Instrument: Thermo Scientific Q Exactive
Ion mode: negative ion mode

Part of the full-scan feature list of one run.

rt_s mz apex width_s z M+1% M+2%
1038 576.999 5.8e5 10 - - -
1038 562.971 5.7e5 4 - - -
1038 624.483 5.2e5 2 - - -
1038 386.740 4.5e5 4 - - -
1038 602.977 4.4e5 3 - - -
1038 605.016 3.0e5 3 - - -
1038 688.945 2.8e5 2 - - -
1038 627.976 1.6e6 25 2 50 -
1038 616.986 3.4e5 2 - - -
1038 183.014 3.4e5 6 - - -
1038 115.040 7.9e5 21 - - -
1038 635.963 6.3e5 6 - - -
1038 563.514 5.7e5 3 - - -
1038 665.484 4.8e5 3 2 67 -
1038 823.010 3.6e5 2 - - -
1038 120.017 3.3e5 2 - - -
1038 802.954 3.3e5 9 - - -
1038 841.471 3.1e5 5 - - -
1038 551.442 3.1e5 6 - - -
1038 542.008 3.0e5 2 - - -
1038 722.461 2.4e5 9 - - -
1038 633.539 2.3e5 5 - - -
1039 832.983 1.1e6 17 - - -
1039 223.146 9.1e5 7 - - -
1039 305.226 8.1e5 2 - - -
1039 82.003 7.8e5 2 - - -
1039 387.318 4.3e5 2 - - -
1039 488.984 3.4e5 1 - - -
1039 973.028 2.9e5 2 - - -
1039 155.033 2.8e5 5 - - -
1039 510.025 1.1e6 49 1 44 -
1039 944.508 4.1e5 5 - - -
1039 522.012 3.7e5 2 - - -
1039 676.994 3.7e5 3 - - -
1039 120.020 2.8e5 3 - - -
1039 429.024 4.5e5 10 - - -
1039 756.980 3.1e5 1 - - -
1040 280.979 8.3e5 18 - - -
1040 594.962 4.7e5 3 - - -
1040 583.982 3.4e5 3 - - -
1040 662.999 3.0e5 3 - - -
1040 967.967 3.7e5 1 - - -
1040 236.065 3.2e5 2 - - -
1040 881.048 2.8e5 3 - - -
1040 387.323 3.9e5 2 - - -
1040 729.975 3.3e5 2 - - -
1040 652.962 2.9e5 2 - - -
1041 386.783 1.4e6 7 - - -
1041 471.009 9.8e5 50 - - -
1041 305.231 6.7e5 2 - - -
1041 468.704 6.4e5 7 - - -
1041 344.810 2.7e5 7 - - -
1041 639.956 4.7e5 2 - - -
1041 529.969 2.7e5 2 - - -
1041 635.992 6.8e5 16 - - -
1041 874.486 4.9e5 2 - - -
1041 550.619 3.8e5 5 - - -
1041 606.970 3.8e5 2 - - -
1041 915.988 3.3e5 2 - - -
1041 511.026 3.2e5 2 - - -
1041 142.085 2.8e5 23 - - -
1041 669.479 9.3e5 18 - - -
1041 715.539 4.5e5 3 - - -
1041 728.021 4.3e5 5 - - -
1041 106.041 4.1e5 2 - - -
1041 669.974 3.6e5 2 - - -
1041 927.466 3.1e5 3 - - -
1041 262.876 2.6e5 7 - - -
1042 222.894 9.3e5 7 - - -
1042 779.961 2.6e5 3 - - -
1042 944.007 1.0e6 4 - - -
1042 650.988 3.7e5 1 - - -
1042 963.973 3.6e5 3 - - -
1042 537.016 3.5e5 2 - - -
1042 841.967 3.4e5 2 - - -
1042 480.968 3.0e5 7 - - -
1042 787.989 8.2e5 4 - - -
1042 781.003 5.0e5 3 - - -
1042 308.031 4.8e5 9 - - -
1042 546.475 4.0e5 5 - - -
1042 774.976 4.0e5 3 - - -
1042 723.026 2.9e5 6 - - -
1043 860.995 5.4e5 22 - - -
1043 747.988 3.1e5 3 - - -
1043 345.220 2.8e5 3 - - -
1043 139.726 2.7e5 3 - - -
1043 985.509 2.7e5 3 - - -
1043 561.975 5.8e5 3 - - -
1043 612.001 4.4e5 2 - - -
1043 653.505 4.1e5 3 - - -
1043 624.983 4.0e5 3 - - -
1043 893.952 3.6e5 1 - - -
1043 551.446 3.3e5 4 - - -
1043 520.974 2.7e5 4 - - -
1043 387.270 1.4e6 4 - - -
1043 140.799 7.5e5 7 - - -
1043 469.354 6.7e5 4 - - -
1043 144.024 5.4e5 5 - - -
1043 717.017 4.7e5 5 - - -
1043 646.018 4.1e5 10 - - -
1043 915.486 4.1e5 3 - - -
1043 759.968 4.0e5 3 - - -
1043 263.149 3.5e5 4 - - -
1043 886.467 3.5e5 2 - - -
1043 788.990 3.4e5 2 - - -
1043 767.982 3.2e5 12 - - -
1043 849.983 3.1e5 2 - - -
1043 99.038 3.1e5 2 - - -
1044 619.021 3.0e5 2 - - -
1044 791.982 1.6e6 18 - - -
1044 305.226 8.3e5 4 - - -
1044 82.003 6.2e5 6 - - -
1044 387.315 4.4e5 5 - - -
1044 934.952 3.3e5 9 - - -
1044 923.475 3.3e5 2 - - -
1044 657.498 1.6e6 43 - - -
1044 534.493 1.2e6 22 - - -
1044 541.979 7.3e5 2 - - -
1044 776.508 4.7e5 5 - - -
1044 513.489 4.6e5 3 - - -
1044 810.025 4.2e5 3 - - -
1044 451.989 3.5e5 4 - - -
1044 904.982 3.4e5 2 - - -
1045 873.986 9.5e5 8 - - -
1045 692.973 6.9e5 51 - - -
1045 885.966 6.6e5 5 - - -
1045 741.006 4.3e5 5 - - -
1045 805.029 3.9e5 3 - - -
1045 361.993 3.2e5 3 - - -
1045 756.542 4.9e5 3 - - -
1045 726.979 4.6e5 8 - - -
1045 944.507 4.1e5 3 - - -
1045 511.026 4.0e5 3 - - -
1045 550.622 3.6e5 5 - - -
1045 756.981 3.1e5 6 - - -
1045 942.995 2.6e5 2 - - -
1045 304.824 6.2e5 3 - - -
1045 468.710 6.1e5 5 - - -
1045 932.529 4.8e5 2 - - -
1045 576.974 4.6e5 7 - - -
1045 874.485 4.6e5 2 - - -
1045 662.009 3.2e5 5 - - -
1045 587.977 3.0e5 6 - - -
1045 891.526 6.5e5 4 2 54 -
1045 818.010 2.9e5 2 - - -
1045 262.877 2.6e5 6 - - -
1046 699.001 8.3e5 9 - - -
1046 729.975 2.9e5 3 - - -
1046 706.988 4.2e5 2 - - -
1046 222.892 9.7e5 2 - - -
1046 605.016 3.7e5 2 - - -
1046 595.492 3.7e5 5 - - -
1046 217.003 2.8e5 2 - - -
1046 777.009 2.6e5 5 - - -
1047 291.008 1.4e6 52 - - -
1047 932.026 7.9e5 4 - - -
1047 386.739 4.4e5 6 - - -
1047 747.989 3.9e5 3 - - -
1047 967.968 3.8e5 3 - - -
1047 714.956 7.0e5 38 - - -
1047 562.972 6.5e5 3 - - -
1047 845.965 4.9e5 2 - - -
1047 928.032 3.6e5 2 - - -
1047 903.507 5.8e5 5 - - -
1047 198.976 4.9e5 3 - - -
1047 647.972 3.7e5 4 - - -
1047 718.964 3.3e5 2 - - -
1047 985.508 2.8e5 4 - - -
1048 750.981 1.6e6 27 - - -
1048 698.500 1.5e6 18 - - -
1048 926.967 1.2e6 36 - - -
1048 305.228 8.9e5 2 - - -
1048 910.993 7.7e5 2 - - -
1048 603.973 6.8e5 3 - - -
1048 788.491 6.0e5 1 - - -
1048 462.938 4.9e5 1 - - -
1048 537.017 4.1e5 3 - - -
1048 636.464 3.8e5 2 - - -
1048 553.959 3.6e5 2 - - -
1048 767.982 3.5e5 2 - - -
1048 223.147 9.5e5 10 - - -
1048 604.516 9.2e5 15 - - -
1048 805.028 4.9e5 2 - - -
1048 387.319 4.9e5 4 - - -
1048 863.006 3.4e5 2 - - -
1048 203.033 3.0e5 2 - - -
1048 180.041 3.0e5 5 - - -
1048 591.992 5.4e5 2 - - -
1048 612.002 5.0e5 3 - - -
1048 796.960 4.8e5 13 - - -
1048 632.951 4.8e5 2 - - -
1048 792.983 4.7e5 3 - - -
1048 839.046 4.5e5 1 - - -
1048 940.011 3.3e5 4 - - -
1048 155.033 3.1e5 4 - - -
1048 610.970 1.3e6 54 - - -
1048 710.480 9.4e5 3 - - -
1048 82.003 6.4e5 8 - - -
1048 833.986 3.3e5 2 - - -
1048 712.963 3.2e5 1 - - -
1048 804.464 3.1e5 9 - - -
1048 626.945 2.8e5 4 - - -
1048 292.003 2.6e5 13 - - -
1049 674.977 3.6e5 3 - - -
1049 222.895 8.6e5 3 - - -
1049 386.737 4.9e5 2 - - -
1049 223.150 8.1e5 3 - - -
1049 587.475 4.8e5 6 - - -
1050 688.974 2.8e5 6 - - -
1050 181.087 2.7e5 6 - - -
1050 751.482 6.7e5 6 2 50 -
1050 551.446 3.3e5 5 - - -
1050 263.149 3.0e5 5 - - -
1050 217.003 2.8e5 4 - - -
1050 862.004 1.6e6 37 - - -
1050 387.270 1.5e6 6 - - -
1050 469.355 7.6e5 6 - - -
1050 788.490 5.9e5 3 - - -
1050 710.975 3.8e5 5 - - -
1050 511.026 3.6e5 3 - - -
1050 180.038 2.8e5 6 - - -
1051 592.029 5.3e5 3 - - -
1051 659.002 5.3e5 3 - - -
1051 633.536 4.1e5 3 - - -
1051 703.012 3.4e5 6 - - -
1051 115.076 3.3e5 2 - - -
1051 652.963 3.2e5 7 - - -
1051 591.970 3.3e5 5 - - -
1051 682.025 3.2e5 2 - - -
1051 167.065 3.0e5 8 - - -
1051 139.729 2.9e5 2 - - -
1051 677.464 2.7e5 2 - - -
1052 468.710 7.5e5 7 - - -
1052 676.964 7.0e5 2 - - -
1052 803.962 5.6e5 3 - - -
1052 616.997 5.6e5 5 - - -
1052 576.998 5.3e5 4 - - -
1052 562.971 4.4e5 4 - - -
1052 718.468 4.0e5 3 - - -
1052 764.527 3.1e5 3 - - -
1052 447.967 3.0e5 5 - - -
1052 654.003 2.7e5 3 - - -
1052 799.969 8.7e5 8 - - -
1052 636.017 3.3e5 5 - - -
1052 742.993 3.2e5 3 - - -
1052 860.938 3.0e5 1 - - -
1052 262.876 2.9e5 5 - - -
1052 838.543 4.6e5 5 - - -
1052 550.621 3.8e5 3 - - -
1052 594.962 3.8e5 4 - - -
1052 389.006 3.7e5 3 - - -
1052 525.999 3.0e5 3 - - -
1052 364.978 2.6e5 4 - - -
1053 155.033 4.3e5 1 - - -
1053 674.538 4.1e5 2 - - -
1053 800.470 3.7e5 3 - - -
1053 262.955 3.0e5 4 - - -
1053 183.014 2.7e5 4 - - -
1053 911.993 2.7e5 2 - - -
1053 106.041 8.9e5 3 - - -
1053 932.027 6.2e5 3 - - -
1053 628.477 4.8e5 3 - - -
1053 718.964 4.7e5 2 - - -
1053 380.935 4.1e5 6 - - -
1053 851.025 3.9e5 2 - - -
1053 881.048 2.9e5 12 - - -
1053 904.008 1.4e6 40 - - -
1053 850.525 1.0e6 8 - - -
1053 305.225 8.9e5 5 - - -
1053 833.485 7.2e5 2 - - -
1053 472.037 5.1e5 2 - - -
1053 887.533 3.2e5 4 - - -
1053 526.989 3.2e5 3 - - -
1053 647.972 3.1e5 5 - - -
1054 840.971 7.2e5 1 - - -
1054 676.992 4.8e5 2 - - -
1054 879.546 4.2e5 4 - - -
1054 674.976 3.2e5 2 - - -
1054 815.017 3.0e5 3 - - -
1054 120.017 2.5e5 7 - - -
1054 821.504 9.0e5 10 - - -
1054 846.029 6.6e5 2 - - -
1054 963.973 5.7e5 2 - - -
1054 878.960 4.1e5 3 - - -
1054 945.008 3.2e5 5 - - -
1054 203.033 3.2e5 2 - - -
1054 554.014 6.3e5 5 - - -
1054 747.488 6.0e5 5 2 85 -
1054 919.987 4.2e5 2 - - -
1054 673.997 3.5e5 8 - - -
1054 226.028 3.0e5 2 - - -
1055 222.893 9.8e5 5 - - -
1055 635.992 6.2e5 5 - - -
1055 951.995 5.7e5 2 - - -
1055 822.978 5.7e5 1 - - -
1055 386.735 4.9e5 5 - - -
1055 962.050 4.9e5 7 - - -
1055 592.029 4.5e5 5 - - -
1055 605.016 3.5e5 2 - - -
1055 654.003 3.4e5 4 - - -
1055 756.980 3.3e5 5 - - -
1055 824.996 3.1e5 4 - - -
1055 304.820 9.5e5 3 - - -
1055 805.029 5.9e5 9 2 64 -
1055 583.483 5.8e5 6 - - -
1055 643.979 3.9e5 2 - - -
1055 626.945 3.3e5 1 - - -
1055 885.965 5.6e5 2 - - -
1055 100.010 4.7e5 2 - - -
1055 546.474 2.8e5 5 - - -
1055 713.972 6.3e5 1 - - -
1055 932.527 5.9e5 8 - - -
1055 723.025 5.5e5 5 - - -
1055 682.025 4.1e5 2 - - -
1055 570.986 3.4e5 5 - - -
1056 82.003 9.2e5 2 - - -
1056 142.074 7.7e5 5 - - -
1056 73.029 4.7e5 9 - - -
1056 624.983 3.7e5 4 - - -
1056 166.984 3.6e5 3 - - -
1056 513.488 2.9e5 3 - - -
1056 645.476 2.8e5 1 - - -
1056 933.027 2.7e5 6 - - -
1056 797.542 5.3e5 6 - - -
1056 606.942 3.1e5 3 - - -
1056 845.967 2.7e5 2 - - -
1056 127.997 1.4e6 2 - - -
1056 78.959 1.0e6 19 - - -
1056 305.226 9.3e5 6 - - -
1056 387.318 5.4e5 3 - - -
1056 511.026 3.7e5 4 - - -
1056 981.014 3.7e5 2 - - -
1056 877.976 3.5e5 2 - - -
1056 176.984 3.3e5 2 - - -
1057 455.014 6.6e5 2 - - -
1057 583.983 3.8e5 2 - - -
1057 662.010 3.6e5 3 - - -
1057 764.528 3.6e5 2 - - -
1057 406.002 3.0e5 4 - - -
1057 669.479 7.5e5 2 - - -
1057 106.041 5.4e5 2 - - -
1057 236.065 3.1e5 4 - - -
1057 759.469 5.2e5 1 - - -
1057 139.729 3.5e5 2 - - -
1058 706.487 7.8e5 5 - - -
1058 788.491 6.8e5 4 - - -
1058 767.982 5.0e5 7 - - -
1058 774.976 3.8e5 3 - - -
1058 676.993 3.6e5 4 - - -
1058 860.995 5.8e5 8 - - -
1058 967.968 3.4e5 4 - - -
1058 964.476 3.3e5 6 - - -
1058 424.983 3.2e5 2 - - -
1058 870.992 2.9e5 3 - - -
1058 387.269 1.7e6 9 - - -
1058 755.977 5.6e5 2 - - -
1058 628.478 4.9e5 3 - - -
1058 863.006 4.0e5 5 - - -
1058 940.514 3.6e5 5 - - -
1058 619.020 3.3e5 2 - - -
1059 686.519 1.6e6 33 - - -
1059 879.546 6.0e5 2 - - -
1059 792.482 5.6e5 2 2 59 -
1059 616.998 5.5e5 2 - - -
1059 881.972 5.2e5 3 - - -
1059 509.988 4.6e5 2 - - -
1059 551.445 4.4e5 10 - - -
1059 963.972 3.9e5 3 - - -
1059 777.009 3.9e5 3 - - -
1059 520.973 2.9e5 2 - - -
1059 554.991 2.8e5 14 - - -
1059 602.978 5.4e5 1 - - -
1059 955.987 5.2e5 5 - - -
1059 736.007 5.0e5 5 - - -
1059 718.467 4.8e5 2 - - -
1059 139.731 3.5e5 3 - - -
1059 142.320 3.1e5 6 - - -
1059 862.506 8.5e5 9 - - -
1059 701.992 4.1e5 1 - - -
1059 666.984 3.0e5 2 - - -
1060 635.015 1.7e6 51 1 24 -
1060 799.967 7.6e5 3 - - -
1060 308.031 7.1e5 7 - - -
1060 82.003 7.0e5 4 - - -
1060 676.965 6.5e5 6 - - -
1060 687.021 6.4e5 6 - - -
1060 833.485 5.3e5 3 - - -
1060 769.022 5.1e5 4 - - -
1060 905.011 4.7e5 2 - - -
1060 612.503 3.6e5 2 - - -
1060 739.501 1.3e6 26 - - -
1060 710.481 7.0e5 3 - - -
1060 874.486 4.7e5 3 - - -
1060 915.486 4.5e5 3 - - -
1060 141.235 4.4e5 3 - - -
1060 183.014 4.0e5 3 - - -
1060 631.969 3.9e5 2 - - -
1060 787.989 1.2e6 17 - - -
1060 304.820 9.0e5 10 - - -
1060 887.031 4.7e5 4 - - -
